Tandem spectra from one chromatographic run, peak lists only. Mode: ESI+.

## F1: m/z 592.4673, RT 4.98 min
strong (>30%): 458.4199 592.4683
medium (5-30%): 325.3102 383.2772 383.3129 572.4482
weak (<5%): 184.0713 355.2466 411.3100 449.3410

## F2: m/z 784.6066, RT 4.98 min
strong (>30%): 184.0729 592.4686 766.5735
medium (5-30%): 458.4182
weak (<5%): 369.3502 383.2781 383.3181 572.4521 782.0714

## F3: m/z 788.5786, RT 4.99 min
strong (>30%): 184.0728 766.5726 770.5697 784.5833 788.5777
weak (<5%): 185.0761 592.4673

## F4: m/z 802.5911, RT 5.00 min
strong (>30%): 784.5797 802.5899
medium (5-30%): 184.0730
weak (<5%): 770.5696 788.5771

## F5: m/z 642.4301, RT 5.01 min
strong (>30%): 352.3568
medium (5-30%): 227.1261 313.2709 351.2509 467.3734 507.4082 589.4885 607.4854 625.4050 642.4319

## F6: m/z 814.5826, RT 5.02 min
strong (>30%): 184.0735 780.5544 796.5814 798.5663 814.5709
weak (<5%): 646.4083 756.5569

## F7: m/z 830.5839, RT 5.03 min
strong (>30%): 761.4716 820.5460 830.5837
medium (5-30%): 184.0729 637.4786 812.6035
weak (<5%): 772.5475 786.5909 796.5828 814.5699

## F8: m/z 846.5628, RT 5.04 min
strong (>30%): 846.5691
medium (5-30%): 184.0728 663.4965 761.4717 787.4871 820.5446 830.5814
weak (<5%): 637.4783 812.6038 828.6055

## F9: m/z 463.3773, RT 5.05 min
strong (>30%): 151.0755 369.3494 369.3684 415.2658 463.3820
medium (5-30%): 177.0898 191.1066 324.3428 352.3378 445.3634

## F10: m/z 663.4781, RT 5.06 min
strong (>30%): 445.3683
medium (5-30%): 139.0747 289.2854 307.3009 369.3486 417.3743 427.3565 463.3710 480.3995 663.4758

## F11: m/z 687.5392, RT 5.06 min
strong (>30%): 184.0726 445.3653 687.5400
medium (5-30%): 177.0895 307.3010 369.3519 427.3563 463.3755 480.4059 663.4784

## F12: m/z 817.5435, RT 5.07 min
strong (>30%): 184.0726 758.5617 792.5879 808.5663 810.5919
medium (5-30%): 219.1738 688.3939 744.4561 790.5736 799.5720

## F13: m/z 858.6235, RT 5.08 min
strong (>30%): 817.5729
medium (5-30%): 184.0727 688.3957 758.5665 792.5865 799.5704 800.5726 808.5718 810.5341 810.5951

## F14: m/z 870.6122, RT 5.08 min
strong (>30%): 817.5734 858.5739 870.6179
medium (5-30%): 184.0728 782.5669 792.5859 800.5751 808.5720 810.5943 852.6072

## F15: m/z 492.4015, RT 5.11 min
strong (>30%): 354.3719 445.3649 485.3616
medium (5-30%): 102.1282
weak (<5%): 149.0229 307.3020 419.3140 427.3585 475.2927 492.4049

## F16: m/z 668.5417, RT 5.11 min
strong (>30%): 354.3728 485.3602 615.4969 651.3846 668.5421
medium (5-30%): 351.2504 445.3674 493.3871 533.4180 633.5076

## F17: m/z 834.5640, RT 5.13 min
strong (>30%): 782.5681 834.5719
medium (5-30%): 184.0727 492.4750 756.5522 764.5564 816.5658
weak (<5%): 651.4978 723.4885 775.4963

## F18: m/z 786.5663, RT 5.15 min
strong (>30%): 184.0728 675.5406 768.5870
medium (5-30%): 685.5338
weak (<5%): 185.0753 367.3326 369.3502 644.5117 657.5317

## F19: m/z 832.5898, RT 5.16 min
strong (>30%): 768.5837 786.5811 832.5870
medium (5-30%): 184.0722 675.5383
weak (<5%): 649.5172 773.5073 800.5765 814.5823 824.5728

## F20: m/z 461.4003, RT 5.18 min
strong (>30%): 149.0231
medium (5-30%): 167.0333 279.1577 391.2835
weak (<5%): 121.0275 191.0690 209.0796 461.4046

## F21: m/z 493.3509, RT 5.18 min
strong (>30%): 149.0227 493.3469
medium (5-30%): 167.0339 191.0688 209.0796 279.1565 391.2848 461.4009
weak (<5%): 349.2292 429.3678

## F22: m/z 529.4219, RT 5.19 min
strong (>30%): 59.0626 149.0223 493.3465
medium (5-30%): 167.0314 191.0685 209.0794 279.1571 327.2543 391.2841 461.4014

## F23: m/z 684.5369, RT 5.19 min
strong (>30%): 493.3450
medium (5-30%): 149.0215 209.0827 313.2747 327.2544 391.2823 467.3856 507.4022 589.4863 684.5377

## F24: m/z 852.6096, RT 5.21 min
strong (>30%): 808.5812 826.5847 834.5966 840.5662 852.6054
medium (5-30%): 184.0726 575.5006 657.5029 752.4821 781.4869

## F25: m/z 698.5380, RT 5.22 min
strong (>30%): 515.4626 639.4565
medium (5-30%): 146.9810 475.4650 514.4511 638.4681

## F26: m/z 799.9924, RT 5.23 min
strong (>30%): 184.0733 784.5836
medium (5-30%): 766.5700 782.5671
weak (<5%): 185.0762 698.5247 781.5565 798.0176

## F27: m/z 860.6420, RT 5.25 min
strong (>30%): 641.5087 765.5017 784.5831 802.5930 824.5760
medium (5-30%): 184.0727 806.5666 842.5884
weak (<5%): 262.2531 518.4924

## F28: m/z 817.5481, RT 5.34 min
strong (>30%): 219.1739 564.3414 817.5542
medium (5-30%): 217.1580 346.1751 632.3312 688.3919 701.5555 768.5785 782.5077

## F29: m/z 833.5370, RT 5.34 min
strong (>30%): 219.1735 564.3412 817.5527
medium (5-30%): 184.0722 217.1577 346.1757 632.3305 688.3923 782.5066 815.5976

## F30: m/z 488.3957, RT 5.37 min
strong (>30%): 327.2526 431.3511
medium (5-30%): 167.0695 299.2204 488.3941
weak (<5%): 151.0750 193.0867 207.0995 355.2840 413.3435

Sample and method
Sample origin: Homo sapiens
This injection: material: plasma
Study: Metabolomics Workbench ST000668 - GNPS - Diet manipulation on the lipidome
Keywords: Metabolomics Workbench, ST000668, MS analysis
